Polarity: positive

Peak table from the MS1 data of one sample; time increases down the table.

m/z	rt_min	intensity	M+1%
110.521	11.38	7.1e0	-
114.023	11.39	6.1e0	-
241.889	11.40	2.2e1	-
560.189	11.40	9.1e0	-
115.969	11.41	2.6e1	-
113.018	11.41	1.6e1	-
313.237	11.41	3.0e0	-
286.127	11.41	3.0e0	-
632.192	11.42	1.1e1	-
131.971	11.42	3.0e0	-
199.184	11.42	5.1e0	-
101.015	11.43	6.3e0	-
616.231	11.44	2.0e0	-
558.172	11.45	9.1e0	-
635.213	11.46	1.2e1	-
144.983	11.46	7.1e0	-
153.000	11.46	3.0e0	-
165.990	11.47	1.0e1	-
452.239	11.48	1.2e1	-
165.982	11.48	7.7e0	-
185.990	11.48	4.1e0	-
101.074	11.48	1.0e1	-
102.130	11.48	6.1e0	-
101.507	11.49	8.1e0	-
100.970	11.49	5.1e0	-
178.993	11.49	4.1e0	-
156.967	11.50	7.1e0	-
469.113	11.50	3.7e0	-
406.166	11.50	3.0e0	-
559.181	11.51	6.1e0	-
109.019	11.51	3.0e0	-
140.994	11.52	2.1e1	-
538.326	11.52	5.1e0	-
100.509	11.53	3.4e1	-
243.891	11.53	1.0e1	-
479.304	11.54	2.3e1	-
111.978	11.54	1.3e1	-
169.978	11.54	9.1e0	-
101.011	11.54	6.1e0	-
287.634	11.54	4.1e0	-
178.986	11.55	5.1e0	-
145.960	11.56	1.3e1	-
558.184	11.56	8.1e0	-
337.276	11.57	1.6e1	-
156.981	11.57	1.1e1	-
171.142	11.57	4.1e0	-
288.639	11.57	3.0e0	-
720.178	11.57	2.0e0	-
111.521	11.58	3.0e1	-
115.969	11.58	2.9e1	-
241.888	11.58	2.5e1	-
102.011	11.58	3.0e0	-
112.519	11.59	1.9e1	-
101.074	11.59	9.8e0	-
102.133	11.59	8.7e0	-
127.965	11.59	4.1e0	-
280.238	11.60	9.1e0	-
632.205	11.61	3.0e0	-
102.090	11.61	3.0e0	-
143.963	11.62	2.9e1	-
495.122	11.62	2.0e0	-
142.991	11.63	1.1e1	-
124.968	11.63	6.1e0	-
243.890	11.64	1.2e1	-
259.202	11.64	6.1e0	-
111.983	11.64	1.7e1	-
258.885	11.65	6.2e0	-
100.956	11.65	4.1e0	-
335.266	11.66	3.5e1	-
335.156	11.66	5.1e0	-
337.279	11.67	1.6e1	-
100.013	11.67	1.5e1	-
571.268	11.67	4.1e0	-
127.968	11.67	3.0e0	-
489.262	11.68	2.5e1	-
182.190	11.68	3.0e0	-
143.960	11.69	2.5e1	-
469.242	11.69	9.1e0	-
130.014	11.69	5.1e0	-
200.010	11.69	4.1e0	-
100.508	11.70	3.5e1	-
128.954	11.70	2.6e1	-
102.032	11.70	6.2e0	-
102.509	11.70	4.1e0	-
101.508	11.71	8.1e0	-
598.318	11.71	3.0e0	-
125.971	11.72	7.6e0	-
149.954	11.72	6.1e0	-
338.274	11.72	5.1e0	-
100.954	11.73	3.0e0	-
144.983	11.74	1.2e1	-
138.976	11.74	1.0e1	-
145.964	11.74	9.6e0	-
579.275	11.75	1.4e1	-
101.008	11.75	5.1e0	-
109.516	11.75	3.0e0	-
489.256	11.75	1.6e1	-
114.973	11.75	8.1e0	-
101.512	11.76	8.1e0	-
139.025	11.76	6.1e0	-
111.755	11.76	2.0e0	-
130.968	11.78	2.4e1	-
117.960	11.78	1.1e1	-
523.300	11.78	7.1e0	-
161.976	11.78	5.1e0	-
537.310	11.78	5.1e0	-
215.895	11.78	3.0e0	-
115.969	11.79	2.5e1	-
152.989	11.79	2.0e0	-
112.519	11.80	2.2e1	-
102.034	11.80	3.0e0	-
241.890	11.80	2.0e1	-
125.969	11.81	7.1e0	-
391.297	11.81	5.1e0	-
338.283	11.81	4.1e0	-
159.974	11.83	1.1e1	-
101.010	11.83	8.1e0	-
137.961	11.83	6.3e0	-
160.982	11.83	5.1e0	-
279.920	11.83	2.0e0	-
111.983	11.85	1.6e1	-
110.516	11.85	4.1e0	-
503.345	11.85	4.1e0	-
391.862	11.85	2.0e0	-
650.218	11.85	2.0e0	-
337.266	11.86	1.2e1	-
100.956	11.86	3.0e0	-
140.959	11.86	1.4e1	-
100.010	11.86	1.1e1	-
223.996	11.87	1.1e1	-
158.004	11.87	1.1e1	-
163.992	11.88	7.1e0	-
114.967	11.88	6.1e0	-
467.362	11.89	1.2e1	-
155.995	11.89	3.0e0	-
156.994	11.90	1.1e1	-
489.332	11.91	2.0e1	-
254.913	11.91	5.1e0	-
102.507	11.91	4.1e0	-
487.166	11.91	2.0e0	-
101.072	11.91	1.0e1	-
243.886	11.92	1.5e1	-
112.955	11.92	6.2e0	-
437.371	11.93	9.1e0	-
126.968	11.93	2.0e0	-
397.342	11.94	1.2e1	-
113.015	11.95	2.1e1	-
109.022	11.95	4.1e0	-
579.295	11.96	1.3e1	-
153.962	11.96	8.1e0	-
156.965	11.96	8.1e0	-
231.944	11.96	2.0e0	-
423.323	11.97	1.4e1	-
114.971	11.97	7.1e0	-
112.438	11.97	3.0e0	-
303.925	11.97	3.0e0	-
236.167	11.97	2.0e0	-
213.886	11.97	4.1e0	-
223.988	11.98	1.2e1	-
102.126	11.98	3.6e0	-
542.462	11.99	7.1e0	-
146.980	11.99	6.1e0	-
109.520	11.99	5.1e0	-
572.438	12.02	1.0e1	-
169.979	12.02	1.0e1	-
274.875	12.02	8.1e0	-
127.973	12.02	6.1e0	-
111.522	12.02	3.4e1	-
182.975	12.03	2.5e1	-
165.988	12.03	1.5e1	-
114.015	12.03	8.1e0	-
137.959	12.03	6.1e0	-
143.963	12.04	3.6e1	-
204.965	12.04	4.1e0	-
391.281	12.04	4.1e0	-
260.896	12.05	5.1e0	-
304.899	12.05	4.1e0	-
573.473	12.05	3.0e0	-
379.315	12.06	2.7e1	-
454.285	12.06	1.7e1	-
130.013	12.06	8.1e0	-
115.970	12.07	2.4e1	-
145.960	12.07	1.6e1	-
314.250	12.07	5.1e0	-
491.351	12.07	2.0e0	-
410.356	12.08	3.5e1	-
484.388	12.08	3.1e1	-
350.313	12.08	7.1e0	-
182.198	12.08	4.1e0	-
454.377	12.08	2.2e1	-
101.073	12.08	1.0e1	-
102.511	12.08	5.5e0	-
499.414	12.08	4.1e0	-
128.952	12.09	2.5e1	-
367.323	12.09	7.1e0	-
114.968	12.09	5.1e0	-
493.309	12.09	5.1e0	-
171.147	12.09	3.2e0	-
423.342	12.10	2.0e1	-
349.296	12.10	1.4e1	-
109.966	12.10	6.1e0	-
446.313	12.11	6.5e0	-
180.001	12.12	4.1e0	-
415.309	12.13	2.2e1	-
101.508	12.13	8.1e0	-
137.965	12.13	7.1e0	-
100.960	12.13	7.1e0	-
163.994	12.13	5.1e0	-
151.093	12.13	2.0e0	-
446.331	12.15	9.1e0	-
110.526	12.15	4.1e0	-
223.998	12.16	1.0e1	-
101.072	12.17	1.0e1	-
109.520	12.17	7.1e0	-
534.384	12.17	4.1e0	-
151.988	12.17	3.5e0	-
141.000	12.19	2.6e1	-
415.301	12.19	2.2e1	-
327.251	12.19	1.1e1	-
149.033	12.19	3.0e0	-
103.505	12.19	3.0e0	-
129.955	12.19	2.0e0	-
113.518	12.19	3.0e0	-
143.959	12.20	2.7e1	-
112.519	12.20	2.4e1	-
213.892	12.20	4.1e0	-
153.127	12.20	3.0e0	-
279.232	12.20	2.0e0	-
223.980	12.21	1.0e1	-
124.968	12.21	9.1e0	-
139.023	12.21	3.0e0	-
137.970	12.22	1.2e1	-
340.368	12.22	6.1e0	-
145.954	12.23	1.6e1	-
449.299	12.23	7.1e0	-
193.015	12.24	3.0e0	-
139.023	12.24	3.0e0	-
522.362	12.24	2.8e1	-
108.962	12.24	9.1e0	-
256.911	12.26	8.1e0	-
184.986	12.27	3.4e1	-
277.184	12.27	1.0e1	-
460.338	12.27	4.1e0	-
215.892	12.27	3.0e0	-
100.406	12.27	2.0e0	-
217.871	12.27	2.0e0	-
172.982	12.28	5.1e0	-
110.977	12.28	4.5e0	-
137.965	12.29	9.1e0	-
195.995	12.29	6.1e0	-
112.090	12.29	2.0e0	-
296.906	12.29	2.0e0	-
102.507	12.30	7.1e0	-
155.967	12.30	5.1e0	-
182.974	12.30	2.8e1	-
165.992	12.30	1.6e1	-
151.982	12.30	5.1e0	-
117.960	12.31	1.1e1	-
242.888	12.31	9.1e0	-
497.357	12.32	2.0e1	-
223.993	12.32	2.0e1	-
241.884	12.32	1.8e1	-
126.970	12.32	9.4e0	-
258.894	12.33	8.1e0	-
108.022	12.33	2.0e0	-
100.012	12.34	1.3e1	-
153.978	12.34	9.1e0	-
261.242	12.34	3.0e0	-
130.972	12.35	2.0e1	-
102.514	12.35	3.0e0	-
101.072	12.35	1.3e1	-
103.512	12.35	2.0e0	-
169.980	12.36	6.1e0	-
303.902	12.36	5.1e0	-
204.967	12.37	3.0e0	-
243.892	12.38	1.5e1	-
109.514	12.38	3.6e0	-
142.989	12.39	1.4e1	-
371.274	12.39	1.1e1	-
124.961	12.39	6.1e0	-
224.999	12.39	3.0e0	-
111.629	12.39	2.0e0	-
138.981	12.40	1.0e1	-
328.266	12.40	2.0e0	-
137.964	12.41	9.1e0	-
146.970	12.41	7.1e0	-
140.997	12.42	2.8e1	-
101.504	12.42	7.1e0	-
113.510	12.42	4.3e0	-
115.967	12.43	3.1e1	-
241.891	12.43	2.2e1	-
213.895	12.44	6.1e0	-
147.933	12.44	3.0e0	-
108.971	12.45	7.1e0	-
114.963	12.45	6.1e0	-
556.441	12.46	1.1e1	-
100.013	12.46	1.4e1	-
125.965	12.46	9.8e0	-
112.333	12.46	3.0e0	-
101.068	12.47	1.0e1	-
144.984	12.48	1.1e1	-
148.976	12.48	3.0e0	-
137.968	12.49	1.1e1	-
474.348	12.49	4.3e0	-
272.883	12.49	4.1e0	-
111.395	12.49	2.0e0	-
110.521	12.50	7.1e0	-
102.128	12.50	6.3e0	-
140.472	12.51	4.1e0	-
163.989	12.51	4.1e0	-
101.975	12.51	3.0e0	-
112.518	12.52	2.0e1	-
101.009	12.52	8.1e0	-
257.893	12.52	4.1e0	-
112.457	12.52	3.0e0	-
108.963	12.52	5.1e0	-
139.020	12.52	4.9e0	-
540.423	12.52	4.1e0	-
177.002	12.52	2.0e0	-
241.888	12.53	2.2e1	-
165.990	12.53	1.4e1	-
144.995	12.53	1.0e1	-
115.967	12.54	3.0e1	-
130.970	12.54	2.0e1	-
451.351	12.54	7.1e0	-
639.177	12.54	3.0e0	-
314.910	12.55	3.0e0	-
468.402	12.56	1.2e1	-
243.887	12.57	2.4e1	21
102.512	12.57	5.1e0	-
102.033	12.57	4.1e0	-
155.991	12.57	3.0e0	-
113.017	12.57	2.8e1	-
199.992	12.57	4.1e0	-
124.959	12.57	4.1e0	-
102.129	12.57	3.0e0	-
149.026	12.58	2.5e1	-
108.517	12.58	4.1e0	-
133.938	12.59	5.1e0	-
469.415	12.59	5.1e0	-
204.970	12.60	3.0e0	-
101.072	12.61	1.4e1	-
101.014	12.61	6.1e0	-
473.353	12.63	1.8e1	-
142.987	12.63	1.6e1	-
223.992	12.63	1.5e1	-
178.995	12.63	9.8e0	-
138.976	12.63	8.1e0	-
114.967	12.63	4.1e0	-
161.969	12.63	4.1e0	-
222.010	12.64	3.0e0	-
522.358	12.66	3.3e1	-
145.959	12.66	2.4e1	-
284.926	12.66	1.3e1	-
102.506	12.66	3.0e0	-
125.970	12.68	8.1e0	-
109.964	12.68	1.0e1	-
452.392	12.68	6.1e0	-
149.029	12.69	1.9e1	-
130.968	12.69	1.4e1	-
424.370	12.69	1.2e1	-
102.131	12.69	7.1e0	-
102.529	12.69	2.0e0	-
144.981	12.70	1.1e1	-
101.068	12.70	7.3e0	-
337.283	12.71	3.2e1	-
124.973	12.71	4.6e0	-
109.517	12.71	3.0e0	-
483.433	12.71	3.0e0	-
112.148	12.71	2.0e0	-
125.965	12.72	1.3e1	-
245.879	12.72	1.2e1	-
102.035	12.72	3.0e0	-
117.964	12.73	1.3e1	-
274.871	12.74	7.1e0	-
474.362	12.74	6.1e0	-
131.968	12.74	3.0e0	-
138.976	12.74	8.1e0	-
142.965	12.75	6.1e0	-
491.285	12.75	6.1e0	-
170.985	12.75	2.0e0	-
145.961	12.76	1.9e1	-
468.394	12.76	1.7e1	-
114.016	12.76	7.1e0	-
110.519	12.76	4.1e0	-
473.336	12.77	2.1e1	-
101.510	12.77	1.0e1	-
108.963	12.77	5.1e0	-
241.889	12.78	3.1e1	-
474.348	12.78	5.8e0	-
338.277	12.79	8.5e0	-
408.386	12.80	9.1e0	-
149.961	12.80	8.1e0	-
112.964	12.80	7.4e0	-
429.322	12.81	2.5e1	-
165.990	12.81	2.0e1	-
109.520	12.81	4.1e0	-
110.522	12.82	5.4e0	-
113.519	12.82	3.0e0	-
102.009	12.83	4.1e0	-
